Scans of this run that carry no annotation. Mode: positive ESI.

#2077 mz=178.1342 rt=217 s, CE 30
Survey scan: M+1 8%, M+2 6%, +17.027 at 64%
strong (>30%): 178.1347
weak (<5%): 56.9031 60.0423 88.0220 119.0498

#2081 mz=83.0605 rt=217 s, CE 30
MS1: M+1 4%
strong (>30%): 83.0605
weak (<5%): 56.0499

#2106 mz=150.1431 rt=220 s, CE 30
strong (>30%): 91.0694
medium (5-30%): 60.0812 150.1431

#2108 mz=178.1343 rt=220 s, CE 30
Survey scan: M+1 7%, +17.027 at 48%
strong (>30%): 178.1348
weak (<5%): 66.0919 88.0219 119.0497 156.0794

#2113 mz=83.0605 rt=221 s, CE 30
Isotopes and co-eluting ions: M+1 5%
strong (>30%): 83.0605
weak (<5%): 56.0499

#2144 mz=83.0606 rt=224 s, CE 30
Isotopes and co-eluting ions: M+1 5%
strong (>30%): 83.0606
weak (<5%): 56.0498

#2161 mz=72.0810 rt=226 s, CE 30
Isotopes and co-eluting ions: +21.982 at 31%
strong (>30%): 72.0810
medium (5-30%): 55.0545

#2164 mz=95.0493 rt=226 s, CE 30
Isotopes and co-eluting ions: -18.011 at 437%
strong (>30%): 67.0546 95.0493

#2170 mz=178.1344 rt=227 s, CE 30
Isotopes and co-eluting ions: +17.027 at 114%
strong (>30%): 178.1362
weak (<5%): 88.0217 119.0494

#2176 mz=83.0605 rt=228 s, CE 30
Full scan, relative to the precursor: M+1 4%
strong (>30%): 83.0606
weak (<5%): 56.0499

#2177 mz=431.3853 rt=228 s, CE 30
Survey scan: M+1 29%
strong (>30%): 67.0546 81.0702 83.0858 85.0289 95.0858 107.0863 109.1023 163.1480 175.1491 228.1973 400.6552 413.2953

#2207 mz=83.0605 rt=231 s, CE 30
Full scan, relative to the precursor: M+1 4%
strong (>30%): 83.0605
weak (<5%): 56.0499

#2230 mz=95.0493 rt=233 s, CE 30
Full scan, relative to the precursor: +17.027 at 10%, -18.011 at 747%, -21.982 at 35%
strong (>30%): 67.0546 95.0493

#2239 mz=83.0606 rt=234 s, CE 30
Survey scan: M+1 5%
strong (>30%): 83.0606
weak (<5%): 56.0499

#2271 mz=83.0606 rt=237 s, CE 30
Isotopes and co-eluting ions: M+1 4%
strong (>30%): 83.0606
weak (<5%): 56.0499

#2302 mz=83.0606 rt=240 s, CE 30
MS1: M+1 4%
strong (>30%): 83.0605
weak (<5%): 56.0499

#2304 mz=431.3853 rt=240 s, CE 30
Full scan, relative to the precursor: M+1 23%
strong (>30%): 81.0701 83.0857 95.0856 107.0855 175.1489 197.1628 228.1960 312.2841
medium (5-30%): 59.0052 131.0849

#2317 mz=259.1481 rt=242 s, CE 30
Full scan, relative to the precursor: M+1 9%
strong (>30%): 50.5198 126.9158 215.3948

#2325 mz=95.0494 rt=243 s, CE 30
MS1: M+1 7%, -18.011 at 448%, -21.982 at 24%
strong (>30%): 67.0546 95.0495

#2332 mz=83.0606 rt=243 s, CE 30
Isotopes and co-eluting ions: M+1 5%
strong (>30%): 83.0606
weak (<5%): 56.0499

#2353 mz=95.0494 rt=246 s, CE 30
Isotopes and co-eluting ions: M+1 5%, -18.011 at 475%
strong (>30%): 95.0493
medium (5-30%): 67.0546

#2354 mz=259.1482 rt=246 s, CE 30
strong (>30%): 54.0182 62.5364 76.7834 114.4133 171.7729 175.9668 178.9995

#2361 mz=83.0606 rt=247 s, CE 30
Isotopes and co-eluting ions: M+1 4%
strong (>30%): 83.0605
weak (<5%): 56.0499

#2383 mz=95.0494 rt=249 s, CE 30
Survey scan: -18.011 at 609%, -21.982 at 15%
strong (>30%): 95.0493
medium (5-30%): 67.0543

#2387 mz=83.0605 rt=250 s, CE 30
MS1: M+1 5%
strong (>30%): 83.0605
weak (<5%): 56.0500

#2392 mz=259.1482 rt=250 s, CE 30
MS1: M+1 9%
strong (>30%): 84.7554 113.3131 182.3941 248.3816

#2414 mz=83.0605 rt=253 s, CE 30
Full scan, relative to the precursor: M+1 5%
strong (>30%): 83.0605
weak (<5%): 56.0499

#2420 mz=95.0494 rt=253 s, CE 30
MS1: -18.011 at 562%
strong (>30%): 95.0493
medium (5-30%): 67.0544

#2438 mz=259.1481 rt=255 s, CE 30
strong (>30%): 59.7939 63.7749 109.2634 196.3780

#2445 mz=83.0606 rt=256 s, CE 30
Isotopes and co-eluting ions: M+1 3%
strong (>30%): 83.0605
weak (<5%): 56.0499

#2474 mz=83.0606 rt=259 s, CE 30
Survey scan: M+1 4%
strong (>30%): 83.0605
weak (<5%): 56.0499

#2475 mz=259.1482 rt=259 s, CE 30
strong (>30%): 59.6481 61.0372 79.1618 80.7897 88.3560 161.9547

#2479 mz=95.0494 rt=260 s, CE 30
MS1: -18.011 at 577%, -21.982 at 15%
strong (>30%): 95.0493
medium (5-30%): 67.0545

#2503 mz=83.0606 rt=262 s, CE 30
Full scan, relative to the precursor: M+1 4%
strong (>30%): 83.0606
weak (<5%): 56.0499

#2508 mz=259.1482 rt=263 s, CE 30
strong (>30%): 61.8502 115.4347 124.0362 128.7072 132.7981 137.6791 162.5109 256.6440

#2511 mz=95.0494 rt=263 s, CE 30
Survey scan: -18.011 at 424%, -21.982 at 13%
strong (>30%): 95.0494
medium (5-30%): 67.0546

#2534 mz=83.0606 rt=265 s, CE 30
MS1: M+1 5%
strong (>30%): 83.0606
weak (<5%): 56.0499

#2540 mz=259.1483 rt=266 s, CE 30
strong (>30%): 83.1285 107.5340 178.0531 183.5153 195.3968 199.5500 199.5677 247.0412

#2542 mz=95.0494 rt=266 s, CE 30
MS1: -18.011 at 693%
strong (>30%): 95.0496
medium (5-30%): 67.0545

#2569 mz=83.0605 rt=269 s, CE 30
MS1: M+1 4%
strong (>30%): 83.0605
weak (<5%): 56.0499

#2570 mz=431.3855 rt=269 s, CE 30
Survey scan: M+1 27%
strong (>30%): 81.0699 83.0857 95.0856 107.0854 109.1018 228.1977

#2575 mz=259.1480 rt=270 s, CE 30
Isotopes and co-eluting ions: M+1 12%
strong (>30%): 60.1363 68.9739 73.7013 100.0444 246.5968

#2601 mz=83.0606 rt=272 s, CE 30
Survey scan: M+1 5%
strong (>30%): 83.0605
weak (<5%): 56.0499

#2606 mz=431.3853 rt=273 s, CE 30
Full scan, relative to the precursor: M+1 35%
strong (>30%): 56.0284 61.9916 79.9071 81.0700 95.0857 97.1016 312.2970 344.1017 365.8848 423.9058

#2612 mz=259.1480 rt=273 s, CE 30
strong (>30%): 56.6164 57.2702 58.7545 77.7004 108.7710 145.8491 255.0974

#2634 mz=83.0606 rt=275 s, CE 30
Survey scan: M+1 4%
strong (>30%): 83.0606
weak (<5%): 56.0499

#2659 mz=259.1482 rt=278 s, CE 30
strong (>30%): 77.9595 106.0823 121.6089 255.4382

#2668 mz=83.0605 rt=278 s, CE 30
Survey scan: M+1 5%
strong (>30%): 83.0605
weak (<5%): 56.0499

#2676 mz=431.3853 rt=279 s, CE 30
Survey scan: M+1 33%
strong (>30%): 55.9166 67.0545 81.0700 83.0858 95.0852 97.1018 107.0853 132.9471 403.8788 427.4367

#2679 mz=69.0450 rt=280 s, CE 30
strong (>30%): 69.0450

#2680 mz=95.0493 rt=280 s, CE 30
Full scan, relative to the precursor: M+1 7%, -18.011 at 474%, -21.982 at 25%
strong (>30%): 95.0494
medium (5-30%): 67.0546

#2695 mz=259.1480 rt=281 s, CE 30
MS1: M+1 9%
strong (>30%): 75.4487 128.2974 151.3671 157.1359

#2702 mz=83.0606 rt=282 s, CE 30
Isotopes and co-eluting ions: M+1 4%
strong (>30%): 83.0605
weak (<5%): 56.0498

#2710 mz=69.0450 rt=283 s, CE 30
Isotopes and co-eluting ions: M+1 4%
strong (>30%): 69.0449

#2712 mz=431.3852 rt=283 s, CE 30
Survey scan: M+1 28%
strong (>30%): 79.0539 81.0698 83.0857 95.0857 97.1014 107.0857 121.9304 168.2145 193.1590 202.8271 312.2996

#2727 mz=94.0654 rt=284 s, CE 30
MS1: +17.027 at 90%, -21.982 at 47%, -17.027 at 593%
strong (>30%): 94.0654
weak (<5%): 58.0102

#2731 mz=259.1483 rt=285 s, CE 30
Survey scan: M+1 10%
strong (>30%): 52.5571 63.9806 72.5714 88.3648 93.0306 94.2457 162.4982 200.3073

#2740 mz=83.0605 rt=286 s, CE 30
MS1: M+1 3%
strong (>30%): 83.0605
weak (<5%): 56.0499

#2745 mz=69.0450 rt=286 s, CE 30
strong (>30%): 69.0450

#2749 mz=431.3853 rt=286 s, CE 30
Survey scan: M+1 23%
strong (>30%): 81.0704 83.0859 83.8884 95.0859 167.8516 204.2079 400.4294 410.1582

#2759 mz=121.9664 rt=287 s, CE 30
strong (>30%): 79.0544 81.0701 107.0729

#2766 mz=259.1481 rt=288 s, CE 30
strong (>30%): 54.2269 88.0130 92.3147 202.6452

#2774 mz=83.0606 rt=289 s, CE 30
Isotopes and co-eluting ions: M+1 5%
strong (>30%): 83.0606
weak (<5%): 56.0498

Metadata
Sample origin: Homo sapiens
Instrument: Thermo Q Exactive Plus Orbitrap
Sample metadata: material: jejunum lumen supernatant; time: time point 19; method: HILIC, positive mode; factor: Time point 19
Project: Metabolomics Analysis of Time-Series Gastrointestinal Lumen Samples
